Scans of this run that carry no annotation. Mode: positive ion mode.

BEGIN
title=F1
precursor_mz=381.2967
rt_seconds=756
#Peak m/z	RelativeIntensity
140.9962	30
167.0110	38
167.0364	31
170.9951	62
172.9903	33
174.9894	80
176.9867	39
185.0097	100
187.0042	47
189.0050	100
190.9968	36
199.0240	96
321.3158	33
381.2975	40
END

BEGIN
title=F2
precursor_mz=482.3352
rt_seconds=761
#Peak m/z	RelativeIntensity
119.0854	10
121.1003	11
165.0991	11
186.0679	11
187.0719	10
203.0686	11
223.1221	11
236.0994	10
286.8930	12
319.2592	29
320.2701	14
332.7039	11
345.9988	11
482.3318	100
END

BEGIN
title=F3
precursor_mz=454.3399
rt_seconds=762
#Peak m/z	RelativeIntensity
136.1181	12
152.0778	15
165.0876	13
172.0449	31
175.0438	12
181.9991	12
182.9765	12
207.1823	15
219.2171	14
233.1309	12
242.8480	15
288.1907	16
305.2811	19
454.3417	100
END

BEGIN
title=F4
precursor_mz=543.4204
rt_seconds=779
#Peak m/z	RelativeIntensity
165.1319	13
175.1452	9
176.1556	9
178.1955	10
189.1721	10
235.1965	10
306.9723	9
385.6569	13
415.3350	10
499.2205	10
509.4068	11
523.9051	11
541.3954	23
543.4136	100
END

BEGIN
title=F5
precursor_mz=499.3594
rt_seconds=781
#Peak m/z	RelativeIntensity
50.8975	15
107.0844	12
151.0814	13
207.0452	11
216.0183	13
228.8865	12
276.9976	11
282.9710	12
295.1227	11
319.9506	12
472.3497	13
497.1882	11
497.3531	16
499.3575	100
END

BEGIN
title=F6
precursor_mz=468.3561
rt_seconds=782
#Peak m/z	RelativeIntensity
106.0227	6
140.0632	6
172.1177	7
183.0412	6
186.0665	14
203.0122	6
204.0735	11
206.9451	5
305.2792	11
306.1857	6
306.2845	6
349.1639	6
452.1580	6
468.3558	100
END

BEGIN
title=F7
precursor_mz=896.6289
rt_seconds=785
#Peak m/z	RelativeIntensity
252.2720	11
264.2673	20
282.2774	52
300.2872	17
301.2897	11
318.2959	14
536.4996	19
537.5055	11
554.5120	79
555.5178	49
556.5168	15
572.5237	100
573.5259	34
574.5349	19
END

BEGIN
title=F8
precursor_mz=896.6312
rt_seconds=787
#Peak m/z	RelativeIntensity
264.2681	19
272.2537	10
282.2780	49
299.1398	13
300.2880	18
518.4966	11
536.4999	21
536.5926	8
537.5090	10
554.5137	100
555.5190	31
572.5231	73
573.5237	27
574.5312	10
END

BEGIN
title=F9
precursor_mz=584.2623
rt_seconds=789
#Peak m/z	RelativeIntensity
227.1172	3
271.1074	2
271.1432	2
286.1307	15
287.1336	3
297.1228	3
299.1392	100
300.1415	16
301.1479	2
584.2605	3
END

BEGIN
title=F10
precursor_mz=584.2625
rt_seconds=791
#Peak m/z	RelativeIntensity
227.1164	3
271.1428	3
286.1306	15
287.1342	2
297.1230	3
299.1390	100
300.1416	16
301.1474	2
584.2600	4
END

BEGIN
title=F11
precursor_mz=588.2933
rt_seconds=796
#Peak m/z	RelativeIntensity
273.1238	2
273.1599	2
286.1297	2
288.1467	22
289.1507	5
299.1381	16
300.1422	4
301.1547	100
302.1575	17
303.1593	2
588.2918	3
END

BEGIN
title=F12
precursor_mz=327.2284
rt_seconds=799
#Peak m/z	RelativeIntensity
95.0868	12
130.0874	13
148.0876	13
161.9899	12
204.8544	12
220.8655	15
236.8913	13
245.8777	12
257.2726	11
261.9007	12
271.2338	12
285.2730	15
295.0919	11
327.2299	100
END

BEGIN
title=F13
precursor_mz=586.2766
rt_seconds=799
#Peak m/z	RelativeIntensity
273.1221	2
273.1584	4
286.1301	3
288.1462	23
289.1514	3
299.1385	31
300.1400	7
301.1544	100
302.1563	12
464.2180	2
END

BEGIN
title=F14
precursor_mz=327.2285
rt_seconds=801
#Peak m/z	RelativeIntensity
95.0840	11
123.0793	11
145.0998	13
163.0771	13
182.0637	11
231.2261	11
235.8953	21
256.2583	12
263.8884	11
284.2954	31
284.3537	13
285.2964	15
287.9549	13
327.2280	100
END

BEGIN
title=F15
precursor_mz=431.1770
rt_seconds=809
#Peak m/z	RelativeIntensity
121.0654	10
135.0802	12
151.0742	35
152.0791	22
163.1100	10
164.0823	37
165.0863	13
177.0900	14
189.0890	21
191.1058	100
192.1075	14
205.1212	12
416.1533	10
431.1773	99
END

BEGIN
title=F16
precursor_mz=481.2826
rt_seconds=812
#Peak m/z	RelativeIntensity
116.9736	7
125.9851	7
149.0216	5
180.0151	7
203.0236	6
211.0226	6
238.9610	5
241.0488	5
247.1418	8
310.9870	5
365.1660	6
400.3625	5
439.3628	6
481.2809	100
END

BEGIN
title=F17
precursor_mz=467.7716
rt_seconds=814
#Peak m/z	RelativeIntensity
114.9103	13
186.9615	15
197.0664	13
200.9663	13
236.9856	15
238.9800	16
252.2714	15
264.2678	100
265.2727	26
279.0040	13
323.0273	13
354.1886	14
433.2594	13
465.3601	13
END

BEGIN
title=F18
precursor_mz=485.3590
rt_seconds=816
#Peak m/z	RelativeIntensity
107.0445	7
146.0279	7
153.0842	7
162.1114	8
195.1402	7
214.1498	8
219.0687	8
316.1998	7
321.2711	9
329.2726	8
437.3611	8
477.4657	8
483.3735	12
485.3589	100
END

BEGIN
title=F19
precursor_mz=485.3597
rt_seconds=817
#Peak m/z	RelativeIntensity
137.1011	7
149.0920	7
195.1208	7
207.0939	9
257.0863	7
300.1949	10
321.1822	7
321.2641	8
401.2342	7
467.3435	7
475.2619	9
482.2841	7
483.3863	7
485.3600	100
END

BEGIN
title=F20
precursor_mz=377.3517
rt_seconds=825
#Peak m/z	RelativeIntensity
95.0898	9
105.0691	8
111.0462	8
167.0738	9
219.1144	9
231.1082	9
256.1278	9
284.1090	8
328.3425	10
334.3087	8
350.3573	8
375.1871	8
375.2896	10
377.3511	100
END

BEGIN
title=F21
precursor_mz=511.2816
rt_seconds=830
#Peak m/z	RelativeIntensity
109.0984	8
117.9883	8
142.9376	100
144.9406	8
147.1156	8
160.9480	8
241.0488	9
272.7957	8
315.2075	9
328.2417	15
363.7846	9
489.0140	9
496.3069	9
509.5786	8
END

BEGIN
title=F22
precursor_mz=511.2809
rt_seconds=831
#Peak m/z	RelativeIntensity
119.0877	11
130.0625	8
140.1033	9
142.9377	100
144.9313	13
147.1131	8
149.0934	8
161.1359	8
163.1462	8
184.0268	8
265.1092	8
290.7950	8
318.0441	8
351.0645	9
END

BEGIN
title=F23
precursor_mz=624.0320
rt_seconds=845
#Peak m/z	RelativeIntensity
331.9482	3
393.9712	3
415.9697	3
455.9848	3
475.9890	6
477.9913	5
540.0060	13
558.0148	4
622.0283	100
624.0341	3
END

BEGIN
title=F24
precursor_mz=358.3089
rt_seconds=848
#Peak m/z	RelativeIntensity
96.0945	14
100.0768	16
116.0516	14
135.1159	13
138.1386	13
169.1044	12
177.1620	12
190.0808	13
228.1081	13
275.2105	13
286.1495	13
328.2810	17
342.2791	14
358.3084	100
END

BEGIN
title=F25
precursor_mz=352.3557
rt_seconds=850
#Peak m/z	RelativeIntensity
142.0346	9
142.1293	10
156.1390	9
204.0842	8
208.1679	8
212.2371	8
213.1618	8
255.1870	8
269.0789	9
269.1507	8
283.0981	9
285.3400	8
338.9770	8
352.3567	100
END

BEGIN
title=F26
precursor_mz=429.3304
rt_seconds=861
#Peak m/z	RelativeIntensity
139.1171	15
159.1163	22
163.1076	13
165.0928	17
167.0704	26
192.1530	12
205.0139	12
224.0349	13
250.0063	12
291.9251	11
339.2553	12
427.3003	24
427.3439	22
429.3304	100
END

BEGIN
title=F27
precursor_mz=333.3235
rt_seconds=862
#Peak m/z	RelativeIntensity
122.0805	6
123.0934	21
135.0927	9
149.1074	10
161.1184	5
188.9673	6
192.1640	5
261.2109	6
275.1680	6
286.1801	6
287.2370	5
318.3084	6
331.2112	6
333.3251	100
END

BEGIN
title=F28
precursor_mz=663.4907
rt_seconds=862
#Peak m/z	RelativeIntensity
126.1057	10
177.1279	9
186.1254	9
218.1945	9
307.1118	8
316.2849	10
392.7824	11
421.2701	17
528.4239	9
576.4542	11
577.4680	10
587.4734	9
601.1918	8
663.4915	100
END

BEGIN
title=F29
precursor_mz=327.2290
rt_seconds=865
#Peak m/z	RelativeIntensity
126.9656	9
192.8793	8
193.8717	9
194.8670	10
215.8909	9
217.9003	10
220.8682	12
222.8682	13
233.8998	9
238.8747	9
243.8812	17
263.8894	10
325.2125	12
327.2301	100
END

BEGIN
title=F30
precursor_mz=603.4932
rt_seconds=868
#Peak m/z	RelativeIntensity
124.0849	8
137.0919	9
233.1920	8
237.0723	8
261.2144	9
319.2173	9
320.7657	8
321.2403	41
321.2883	8
323.2517	12
493.1023	8
601.2264	9
601.4673	11
603.4969	100
END

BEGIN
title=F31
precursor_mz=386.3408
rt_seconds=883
#Peak m/z	RelativeIntensity
93.0734	8
135.1186	10
141.0205	9
167.1410	9
179.1418	9
184.9777	8
201.9408	8
214.0019	12
247.2330	9
300.1989	8
326.7784	10
344.1723	9
344.2350	9
386.3401	100
END

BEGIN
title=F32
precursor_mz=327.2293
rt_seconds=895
#Peak m/z	RelativeIntensity
78.0005	12
108.0776	12
123.9766	13
169.0972	14
193.7853	13
205.8634	18
212.8781	11
215.8845	11
220.8755	11
230.8774	11
233.9490	12
251.9056	11
325.2127	27
327.2294	100
END

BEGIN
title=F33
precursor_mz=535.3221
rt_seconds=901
#Peak m/z	RelativeIntensity
179.1893	12
280.8619	17
301.2048	15
336.7972	12
337.8092	11
415.8053	11
426.7972	22
432.1597	12
492.4004	11
532.4296	15
532.8792	12
533.3305	24
533.3839	18
535.3258	100
END

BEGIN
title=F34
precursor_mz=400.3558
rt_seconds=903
#Peak m/z	RelativeIntensity
114.8508	7
142.9957	7
147.0072	8
163.1178	7
172.1347	7
233.0685	7
245.0901	7
273.2065	7
284.2578	14
343.1400	7
353.1984	7
398.1631	7
398.3398	18
400.3545	100
END

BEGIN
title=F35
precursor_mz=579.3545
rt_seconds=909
#Peak m/z	RelativeIntensity
142.9376	18
164.9219	10
199.0895	11
214.1153	10
327.2254	11
327.3215	11
343.2031	13
359.1749	12
374.2476	13
488.2331	12
576.4983	16
577.3469	14
577.4246	10
579.3475	100
END

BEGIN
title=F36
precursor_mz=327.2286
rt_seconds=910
#Peak m/z	RelativeIntensity
212.8831	8
215.8874	8
217.8843	11
220.8711	8
222.8637	13
228.8958	15
233.9014	11
235.8978	9
238.8778	19
243.8842	10
245.8772	11
258.8864	10
325.2168	9
327.2278	100
END

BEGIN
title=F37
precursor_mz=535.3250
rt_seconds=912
#Peak m/z	RelativeIntensity
216.1121	11
243.0841	11
258.9800	11
271.1519	13
280.9421	11
325.2025	10
378.3229	14
388.2186	11
447.3322	13
465.1250	11
517.3433	13
533.3743	23
533.4810	22
535.3207	100
END

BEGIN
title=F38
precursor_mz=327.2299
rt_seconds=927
#Peak m/z	RelativeIntensity
117.9594	14
158.9662	16
194.8734	14
202.8647	15
220.8727	16
228.8914	13
230.8892	19
233.8984	35
238.8790	18
243.8854	17
245.8848	22
263.8955	14
325.2120	21
327.2305	100
END

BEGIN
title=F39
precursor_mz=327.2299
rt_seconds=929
#Peak m/z	RelativeIntensity
115.9645	12
118.9688	11
210.8856	16
215.8910	20
217.8857	12
220.8698	15
222.8666	15
233.9012	27
235.8956	9
251.9087	10
256.8896	10
325.1683	12
325.2103	25
327.2277	100
END

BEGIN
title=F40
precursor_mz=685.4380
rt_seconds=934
#Peak m/z	RelativeIntensity
213.0090	12
215.1437	11
331.9484	8
345.3244	10
349.1060	13
411.1184	8
467.3152	11
487.8300	10
576.3992	9
628.4332	9
646.3684	9
667.5673	9
683.5571	11
685.4410	100
END

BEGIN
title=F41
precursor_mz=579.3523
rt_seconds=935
#Peak m/z	RelativeIntensity
119.9684	10
202.0795	11
243.1034	15
299.8311	9
300.2029	11
331.1268	9
375.1410	16
410.2483	8
415.2866	12
418.1976	9
475.3807	13
525.3005	9
577.3762	13
579.3491	100
END

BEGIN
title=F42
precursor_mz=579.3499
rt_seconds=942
#Peak m/z	RelativeIntensity
142.9390	14
214.0776	10
245.9346	13
315.1626	11
339.1280	13
373.2345	12
413.2607	11
464.2002	11
489.1870	10
493.3151	10
494.2382	10
542.3423	10
577.3099	13
579.3508	100
END

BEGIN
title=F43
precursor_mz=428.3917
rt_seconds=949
#Peak m/z	RelativeIntensity
128.9817	7
140.9971	16
174.9921	12
178.9798	8
210.0399	7
222.9422	8
267.1044	7
271.0432	8
327.1096	7
337.1692	8
413.1884	9
413.3702	9
426.3709	10
428.3894	100
END

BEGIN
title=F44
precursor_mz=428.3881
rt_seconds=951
#Peak m/z	RelativeIntensity
132.9945	9
134.9917	9
167.1026	9
171.0155	10
172.9915	11
185.0188	9
235.9386	8
246.1499	8
255.0990	9
311.3000	8
326.2184	9
362.9647	8
420.3096	8
428.3882	100
END

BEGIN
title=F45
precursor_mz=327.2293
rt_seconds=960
#Peak m/z	RelativeIntensity
115.9624	10
192.8721	10
202.8704	11
210.8840	17
215.8885	17
228.8931	14
230.8710	12
233.8978	36
234.8955	10
238.8757	18
240.8672	11
243.8890	21
325.2126	12
327.2289	100
END

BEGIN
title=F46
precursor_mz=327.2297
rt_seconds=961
#Peak m/z	RelativeIntensity
115.9641	24
186.2200	9
192.8730	15
202.8623	9
210.8875	9
217.8826	9
233.8977	15
235.8970	12
238.8787	11
243.8834	13
245.8739	9
253.9049	9
262.8974	10
327.2303	100
END

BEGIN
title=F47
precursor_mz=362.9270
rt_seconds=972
#Peak m/z	RelativeIntensity
90.9761	18
116.0506	22
137.0550	11
153.9391	11
158.9638	100
170.0966	11
200.9593	12
202.0314	12
202.2095	11
226.9502	48
241.0899	12
360.9671	18
361.1458	15
361.2013	14
END

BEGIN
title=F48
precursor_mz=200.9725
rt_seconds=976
#Peak m/z	RelativeIntensity
96.9372	100
113.9399	9
114.9502	14
115.9485	11
133.9588	13
137.9633	63
138.9688	11
141.9359	13
141.9614	11
155.9754	11
156.9732	9
159.9504	12
170.0988	9
177.9576	12
END

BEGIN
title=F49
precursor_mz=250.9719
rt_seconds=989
#Peak m/z	RelativeIntensity
113.9628	22
115.9594	100
116.9598	11
131.9829	10
133.9698	42
135.8702	10
154.9590	10
157.0694	12
168.9289	9
184.8638	9
189.9331	10
228.9017	11
229.9977	10
245.9153	9
END

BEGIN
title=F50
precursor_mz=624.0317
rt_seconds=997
#Peak m/z	RelativeIntensity
331.9532	3
393.9730	3
413.9778	2
415.9712	3
455.9861	4
475.9940	4
477.9874	7
540.0060	12
541.0087	2
558.0186	5
622.0295	100
624.0289	4
END

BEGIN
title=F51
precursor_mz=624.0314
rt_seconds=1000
#Peak m/z	RelativeIntensity
351.9588	2
393.9694	4
413.9783	2
455.9852	3
475.9932	3
477.9890	5
540.0046	12
541.0082	2
558.0143	5
622.0287	100
END

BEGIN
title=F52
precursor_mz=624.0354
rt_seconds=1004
#Peak m/z	RelativeIntensity
393.9695	4
455.9875	2
475.9934	3
477.9890	5
540.0045	12
558.0158	5
622.0294	100
624.0337	2
END

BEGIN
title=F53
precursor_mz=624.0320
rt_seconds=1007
#Peak m/z	RelativeIntensity
331.9521	2
351.9605	2
393.9710	3
413.9734	2
415.9694	3
455.9863	3
475.9937	4
477.9877	6
540.0059	14
558.0164	4
622.0292	100
624.0339	3
END

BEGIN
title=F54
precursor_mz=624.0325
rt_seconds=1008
#Peak m/z	RelativeIntensity
331.9508	2
351.9552	2
393.9674	5
413.9751	3
415.9728	3
455.9888	3
475.9896	4
477.9887	5
540.0060	15
558.0151	5
622.0296	100
624.0322	3
END

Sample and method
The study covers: Homo sapiens, Rattus norvegicus
Instrument: maXis
Preparation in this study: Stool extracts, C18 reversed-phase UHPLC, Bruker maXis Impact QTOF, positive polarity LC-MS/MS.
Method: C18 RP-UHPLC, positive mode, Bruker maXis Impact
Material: stool
Data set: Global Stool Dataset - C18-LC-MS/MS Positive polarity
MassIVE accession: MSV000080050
